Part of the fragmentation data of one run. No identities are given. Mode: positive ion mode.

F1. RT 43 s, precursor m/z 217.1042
# M/Z|Abundance
197.0124|1.000
105.0361|0.872
215.0221|0.821
194.9437|0.460
200.9481|0.423
178.9999|0.338
176.9353|0.305
198.9292|0.303
158.9258|0.288
201.9484|0.226
84.9607|0.215
188.9702|0.179

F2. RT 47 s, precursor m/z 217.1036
# M/Z|Abundance
215.0230|1.000
194.9455|0.717
105.0372|0.635
176.9333|0.440
198.9303|0.427
174.9812|0.406
200.9474|0.404
84.9611|0.383
197.0102|0.378
158.9272|0.298
201.9319|0.224
156.9714|0.213
193.9454|0.201
179.0034|0.195

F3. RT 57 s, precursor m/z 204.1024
# M/Z|Abundance
176.1064|1.000
174.9856|0.402
204.1018|0.207
148.0780|0.146
177.1094|0.114
156.9734|0.074
184.9725|0.074
193.9447|0.066
200.9486|0.063
172.9704|0.056
191.9438|0.050
138.9619|0.044
105.0339|0.043
178.1186|0.040
197.0080|0.040
149.0791|0.034
146.0606|0.032

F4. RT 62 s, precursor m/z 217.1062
# M/Z|Abundance
217.1085|1.000
215.0243|0.842
194.9431|0.514
200.9469|0.467
185.0802|0.377
105.0351|0.356
215.0886|0.338
197.0110|0.326
191.9406|0.230
187.0613|0.210
179.0012|0.194
185.0564|0.192
212.9556|0.172
88.9543|0.162
186.0917|0.140
176.9371|0.139
209.9550|0.134
157.0598|0.132
170.9665|0.132
198.9297|0.131
201.9337|0.131
84.9643|0.129
134.0686|0.128
158.9319|0.126
77.0411|0.121
92.0479|0.120

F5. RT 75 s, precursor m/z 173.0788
# M/Z|Abundance
142.9853|1.000
133.9796|0.463
84.9610|0.458
156.9622|0.346
138.9641|0.280
97.0057|0.231
163.9621|0.218
152.9538|0.217
170.9621|0.127
134.9423|0.116
102.9716|0.097
143.9814|0.097
120.9527|0.081
134.9788|0.079
124.9716|0.075
135.9734|0.075
125.0009|0.074

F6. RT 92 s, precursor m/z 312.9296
# M/Z|Abundance
149.0605|1.000
294.9177|0.481
105.0342|0.424
312.9281|0.285
276.9108|0.099
269.9117|0.065
299.9012|0.063
266.9130|0.062
150.0613|0.059
260.9165|0.056
295.9227|0.056
238.9145|0.054
220.9066|0.052

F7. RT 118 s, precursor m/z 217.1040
# M/Z|Abundance
215.0219|1.000
158.9293|0.610
105.0341|0.489
194.9459|0.480
176.9342|0.466
84.9615|0.445
200.9477|0.443
193.9478|0.287
198.9317|0.247
197.0131|0.225
160.9904|0.214
186.9276|0.206
95.0506|0.190
202.9500|0.190
130.9345|0.188
182.9356|0.183
185.9484|0.167

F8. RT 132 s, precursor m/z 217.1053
# M/Z|Abundance
215.0212|1.000
194.9460|0.888
105.0357|0.871
197.0130|0.810
200.9478|0.669
179.0013|0.385
176.9346|0.382
192.9579|0.372
198.9284|0.316
158.9267|0.299
84.9605|0.253
186.9304|0.248
209.9558|0.236
180.9193|0.192
146.9811|0.185

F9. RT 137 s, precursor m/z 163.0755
# M/Z|Abundance
142.9846|1.000
133.9792|0.555
84.9600|0.126
143.9836|0.092
105.0311|0.072
103.9967|0.069
154.9561|0.065
152.9533|0.056
115.9687|0.053
151.9975|0.051

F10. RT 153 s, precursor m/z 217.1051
# M/Z|Abundance
215.0240|1.000
200.9467|0.767
197.0118|0.728
105.0340|0.696
194.9486|0.643
191.9432|0.582
179.0007|0.288
160.9944|0.278
198.9265|0.272
176.9363|0.270
192.9491|0.257
212.9522|0.257
130.9326|0.233
200.9234|0.212
84.9611|0.201

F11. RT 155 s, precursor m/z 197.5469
# M/Z|Abundance
174.9830|1.000
180.0436|0.378
176.9805|0.284
156.9716|0.259
108.0439|0.190
194.9899|0.136
92.0502|0.136
182.0231|0.121
138.9618|0.104
107.0607|0.100
156.0102|0.100
93.0567|0.086
158.9709|0.083
164.0118|0.071
154.0577|0.069
106.9924|0.067
192.9838|0.067
162.0347|0.066
175.9762|0.066
125.0025|0.056
98.9864|0.056
120.9527|0.055
110.0594|0.054
140.9600|0.044
170.9642|0.043
132.0580|0.037
80.0517|0.032
181.0495|0.031
97.0077|0.030
171.0424|0.029
116.0060|0.024
168.9645|0.024
152.9557|0.023

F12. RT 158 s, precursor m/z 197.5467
# M/Z|Abundance
174.9831|1.000
176.9801|0.360
156.9728|0.242
108.0447|0.232
180.0438|0.227
92.0504|0.166
189.9948|0.132
156.0104|0.128
194.9897|0.126
138.9628|0.113
107.0595|0.103
171.9845|0.100
182.0245|0.079
192.9892|0.078
93.0560|0.076
158.9690|0.070
175.9850|0.063
130.9569|0.058
120.9514|0.056
154.0579|0.053
106.9918|0.049
140.9580|0.049
192.0264|0.046
162.0343|0.045
125.0025|0.039
115.9484|0.036
112.9453|0.035
97.9377|0.034
170.9649|0.034
164.0118|0.032
174.0190|0.032
137.0192|0.031
80.0506|0.030
180.0166|0.030
132.0577|0.029
134.9434|0.029

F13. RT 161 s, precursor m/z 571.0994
# M/Z|Abundance
301.0728|1.000
293.0112|0.158
302.0786|0.127
303.0664|0.046
294.0177|0.033
156.0103|0.033
226.0232|0.028
295.0118|0.026
279.0931|0.026

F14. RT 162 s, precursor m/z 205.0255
# M/Z|Abundance
174.9850|1.000
189.9963|0.705
108.0448|0.535
171.9852|0.514
156.0120|0.447
92.0500|0.418
184.9679|0.348
97.9376|0.305
156.9731|0.274
153.9755|0.241
130.9584|0.215
132.0556|0.203
138.9631|0.176
148.9691|0.170
80.0504|0.158
107.0589|0.137
150.0263|0.133
84.9601|0.122
164.0266|0.118
124.0197|0.117
103.9240|0.112
158.9910|0.106
137.0168|0.104
197.0134|0.096
110.0612|0.093
112.9495|0.091
140.0161|0.090
93.0576|0.079
120.9542|0.074
133.0625|0.070
166.9812|0.070
102.9690|0.068
131.9773|0.064
172.9865|0.064
158.0245|0.063
120.0563|0.060

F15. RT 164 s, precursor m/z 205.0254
# M/Z|Abundance
174.9843|1.000
189.9950|0.362
171.9856|0.334
108.0455|0.308
156.9752|0.238
184.9704|0.223
97.9383|0.198
156.0119|0.177
130.9595|0.171
138.9644|0.154
153.9743|0.128
92.0509|0.125
107.0607|0.122
132.0553|0.105
93.0574|0.103
84.9599|0.102
148.9676|0.096
122.9689|0.080
158.9898|0.076
202.9815|0.074
140.0163|0.073
197.0119|0.071
164.0268|0.068
120.9550|0.063
124.0216|0.062
112.9476|0.061
133.0630|0.058
193.9472|0.056
184.9463|0.055
105.0425|0.054
200.9461|0.050
166.9558|0.048
150.0267|0.044
110.0616|0.043
80.0490|0.042
173.0034|0.039

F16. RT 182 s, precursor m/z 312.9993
# M/Z|Abundance
149.0587|1.000
105.0339|0.249
294.9171|0.163
156.0107|0.098
288.9267|0.087
269.9228|0.081
248.9398|0.079
290.9022|0.071
308.9057|0.068
150.0633|0.060
92.0518|0.054
292.9022|0.053
212.9211|0.051
239.9422|0.051
84.9612|0.050

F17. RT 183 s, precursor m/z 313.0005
# M/Z|Abundance
149.0595|1.000
105.0335|0.256
294.9185|0.186
299.9032|0.093
212.9131|0.083
108.0408|0.076
269.9213|0.076
290.8972|0.076
288.9298|0.074
150.0609|0.066
192.9093|0.065
308.9054|0.064
276.9061|0.056
278.9430|0.049

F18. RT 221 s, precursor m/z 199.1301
# M/Z|Abundance
174.9837|1.000
176.9797|0.481
156.9743|0.269
194.9902|0.198
158.9697|0.153
138.9634|0.136
125.0024|0.123
106.9927|0.106
192.9824|0.094
170.9631|0.057
140.9592|0.056
175.9733|0.055
97.0070|0.043
120.9510|0.036
174.9398|0.027
176.9413|0.023
157.9622|0.021

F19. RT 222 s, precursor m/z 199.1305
# M/Z|Abundance
174.9839|1.000
176.9795|0.367
156.9723|0.247
194.9897|0.126
138.9619|0.116
125.0030|0.105
158.9700|0.081
175.9831|0.074
192.9827|0.067
106.9919|0.059
120.9544|0.045
140.9601|0.040
199.1301|0.039
170.9649|0.028
84.9609|0.022
97.0082|0.021

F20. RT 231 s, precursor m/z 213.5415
# M/Z|Abundance
212.0340|1.000
108.0445|0.948
170.0524|0.569
92.0511|0.473
84.9603|0.421
156.0120|0.365
142.9847|0.261
198.0186|0.248
140.0175|0.218
172.0889|0.197
161.0479|0.196
93.0585|0.188
194.0246|0.151
202.0320|0.137
133.9787|0.126
180.0101|0.111
197.0119|0.105
110.0606|0.098
172.9701|0.094
65.0386|0.089
176.9375|0.085
139.9915|0.084
70.9839|0.081
132.0665|0.075
107.0611|0.072
176.0134|0.072
158.9294|0.069
133.0645|0.066
200.0312|0.065
134.0456|0.064
102.9716|0.063
200.0660|0.062
202.9556|0.062
159.0556|0.060
120.0797|0.058
80.0491|0.057

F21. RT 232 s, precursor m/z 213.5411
# M/Z|Abundance
212.0348|1.000
108.0445|0.900
170.0535|0.643
198.0182|0.511
92.0501|0.495
84.9604|0.436
142.9844|0.418
156.0111|0.312
172.0890|0.287
133.9801|0.279
161.0497|0.233
93.0566|0.226
131.0628|0.167
194.0224|0.161
197.0109|0.146
107.0621|0.130
193.9482|0.124
180.0071|0.120
133.0650|0.117
120.0787|0.108
102.9702|0.102
172.9706|0.100
140.0137|0.099
129.0451|0.098
110.0604|0.094
161.9979|0.092
139.9905|0.090
174.9809|0.088
200.9454|0.088
65.0364|0.086
193.0258|0.082
130.9369|0.075
176.9376|0.074
120.9831|0.072
155.0134|0.071
160.0624|0.067

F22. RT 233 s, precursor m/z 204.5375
# M/Z|Abundance
108.0451|1.000
170.0524|0.743
92.0499|0.453
156.0106|0.392
174.9857|0.389
198.0186|0.378
161.0473|0.315
180.0095|0.310
172.0873|0.299
197.0109|0.297
93.0570|0.285
107.0621|0.224
184.9727|0.196
194.0233|0.191
156.9739|0.174
140.0158|0.151
84.9609|0.146
110.0603|0.139
158.0022|0.133
105.0430|0.131
131.0616|0.130
120.0812|0.126
109.0483|0.125
80.0503|0.114
103.9232|0.104
108.0688|0.094
152.9535|0.088
173.0612|0.085
172.0512|0.083

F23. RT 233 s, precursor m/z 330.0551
# M/Z|Abundance
156.0769|1.000
108.0447|0.565
156.0117|0.544
311.0819|0.373
245.1018|0.283
92.0497|0.267
248.0563|0.259
149.0594|0.253
230.0436|0.207
214.0822|0.168
105.0335|0.166
218.0214|0.162
127.0498|0.155
154.0616|0.120
170.0572|0.113
306.0656|0.110
250.0090|0.101
157.0155|0.099
157.0815|0.098
324.0730|0.091
177.0494|0.086
93.0578|0.086
155.0699|0.082
109.0480|0.081
263.9021|0.078
202.0354|0.074
231.9898|0.069
269.9230|0.065
312.0825|0.062
140.0161|0.061
321.0937|0.059
247.1240|0.058
288.0558|0.056
216.0286|0.054
173.0543|0.053
198.0179|0.053

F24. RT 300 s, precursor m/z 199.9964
# M/Z|Abundance
176.9799|1.000
184.1112|0.828
174.9749|0.754
194.9907|0.600
156.9749|0.450
158.9711|0.308
125.0023|0.193
170.9600|0.148
140.9603|0.133
175.9775|0.125
106.9918|0.117
192.9854|0.093
138.9507|0.091
178.9794|0.091
188.9767|0.089
177.9842|0.084
193.9449|0.079

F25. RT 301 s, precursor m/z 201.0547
# M/Z|Abundance
184.1115|1.000
176.9812|0.312
158.9708|0.149
194.9899|0.116
185.1162|0.091
174.9844|0.089
125.0019|0.055
196.1099|0.045
106.9914|0.042
140.9595|0.038
193.9458|0.037
175.9748|0.036
84.9617|0.034
172.9711|0.033
178.9718|0.033
177.9841|0.032
168.0826|0.032
196.9869|0.030
156.0815|0.029
170.9681|0.027

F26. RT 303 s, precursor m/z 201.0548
# M/Z|Abundance
184.1110|1.000
176.9811|0.414
194.9916|0.188
156.0798|0.138
185.1144|0.138
158.9658|0.125
174.9841|0.107
140.9582|0.065
193.9460|0.063
106.9938|0.046
84.9620|0.045
196.1156|0.045

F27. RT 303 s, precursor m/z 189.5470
# M/Z|Abundance
184.1125|1.000
185.1167|0.106
172.9716|0.097
170.9645|0.096

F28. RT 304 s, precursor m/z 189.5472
# M/Z|Abundance
184.1116|1.000
156.0819|0.131
185.1183|0.090
183.1000|0.046
179.9700|0.043

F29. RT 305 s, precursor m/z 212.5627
# M/Z|Abundance
184.1115|1.000
185.1151|0.150
70.9815|0.107
88.9909|0.081
84.9596|0.063
196.1122|0.058
193.9445|0.054
197.0567|0.050
142.9851|0.049
133.9798|0.029
107.0047|0.026
156.0847|0.025
186.1179|0.021

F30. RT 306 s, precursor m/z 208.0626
# M/Z|Abundance
184.1118|1.000
70.9816|0.176
185.1147|0.117
88.9912|0.100
174.9844|0.077
197.0563|0.056
84.9607|0.048
156.0805|0.044
196.1116|0.044
107.0017|0.036
184.9685|0.025
154.0650|0.024
156.9748|0.020

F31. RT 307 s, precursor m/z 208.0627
# M/Z|Abundance
184.1119|1.000
174.9839|0.174
70.9818|0.170
185.1156|0.106
84.9604|0.094
88.9916|0.063
196.1122|0.053
184.9675|0.044
107.0021|0.043
156.0808|0.041
125.0133|0.026
156.9739|0.026
170.9648|0.023
155.0737|0.022
168.0800|0.022

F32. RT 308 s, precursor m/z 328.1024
# M/Z|Abundance
268.0971|1.000
328.0994|0.472
212.1072|0.173
269.0996|0.164
316.0878|0.148
319.0950|0.111
184.1116|0.077
149.0584|0.075
298.0771|0.063
258.0855|0.055
105.0345|0.052
292.0868|0.050
270.1053|0.043
267.9136|0.042
286.1085|0.042

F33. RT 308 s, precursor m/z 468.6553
# M/Z|Abundance
328.1020|1.000
319.0994|0.253
268.0970|0.179
329.1050|0.091
374.0924|0.065
322.1053|0.045
269.0996|0.045
388.1037|0.025
320.1056|0.022

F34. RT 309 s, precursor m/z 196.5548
# M/Z|Abundance
184.1118|1.000
174.9749|0.198
185.1138|0.100
156.9688|0.064
156.0815|0.062
70.9813|0.061
88.9916|0.036
192.9817|0.033
106.9953|0.028
182.0972|0.026
194.9066|0.022
138.9645|0.022
170.9602|0.022
194.9884|0.022
168.0789|0.021
135.0439|0.021
107.0522|0.020

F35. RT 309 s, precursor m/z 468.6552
# M/Z|Abundance
328.1023|1.000
319.0980|0.254
268.0970|0.159
329.1050|0.101
374.0908|0.049
388.1063|0.039
468.6555|0.038
269.1002|0.032
320.0983|0.025
322.1034|0.023

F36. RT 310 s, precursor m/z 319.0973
# M/Z|Abundance
268.0968|1.000
212.1066|0.194
269.1000|0.172
316.0856|0.132
184.1116|0.108
319.0979|0.103
286.1064|0.070
298.0761|0.055
213.1113|0.028
310.0906|0.027
292.0865|0.025
317.0917|0.025
270.1035|0.022

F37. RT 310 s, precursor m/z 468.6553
# M/Z|Abundance
328.1022|1.000
319.0980|0.269
268.0962|0.238
329.1060|0.095
374.0911|0.069
388.1069|0.060
269.0980|0.036
322.1029|0.035
468.6523|0.031
320.0976|0.030
346.0962|0.029
286.1023|0.020

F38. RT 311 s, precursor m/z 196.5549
# M/Z|Abundance
184.1118|1.000
174.9787|0.288
185.1173|0.132
70.9820|0.099
156.9712|0.085
156.0808|0.069
135.0413|0.050
88.9921|0.049
158.9702|0.041
170.9622|0.036
106.9913|0.035
138.9630|0.035
154.0658|0.035
129.0702|0.033
168.0822|0.031
116.9732|0.030
192.9844|0.026
172.9712|0.025
175.9687|0.023

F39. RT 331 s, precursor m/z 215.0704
# M/Z|Abundance
212.1065|1.000
184.1119|0.917
103.0070|0.146
213.1103|0.141
185.1142|0.112
121.0177|0.074
196.1112|0.044
156.0811|0.044
56.9676|0.036
84.9960|0.035
193.9457|0.034
84.9606|0.029
190.0491|0.028
139.0268|0.022

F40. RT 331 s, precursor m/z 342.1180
# M/Z|Abundance
268.0970|1.000
334.0964|0.386
316.0860|0.230
342.1193|0.205
328.1023|0.192
314.0859|0.182
269.0994|0.179
333.1152|0.099
286.1060|0.084
212.1066|0.083
298.0756|0.069
335.0990|0.059
319.0976|0.048
317.0887|0.038
270.1013|0.032
305.0843|0.031
329.1049|0.028
184.1106|0.027
242.1166|0.024
332.0566|0.024
213.1119|0.020

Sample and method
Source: Homo sapiens
Instrument: impact
Study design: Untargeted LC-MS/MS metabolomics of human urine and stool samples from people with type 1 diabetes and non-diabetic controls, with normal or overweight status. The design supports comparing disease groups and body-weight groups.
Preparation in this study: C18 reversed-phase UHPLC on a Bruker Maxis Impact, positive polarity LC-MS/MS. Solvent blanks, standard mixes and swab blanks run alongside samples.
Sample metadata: run type: standard; method: C18 RP-UHPLC, positive mode, Bruker Maxis Impact
Study: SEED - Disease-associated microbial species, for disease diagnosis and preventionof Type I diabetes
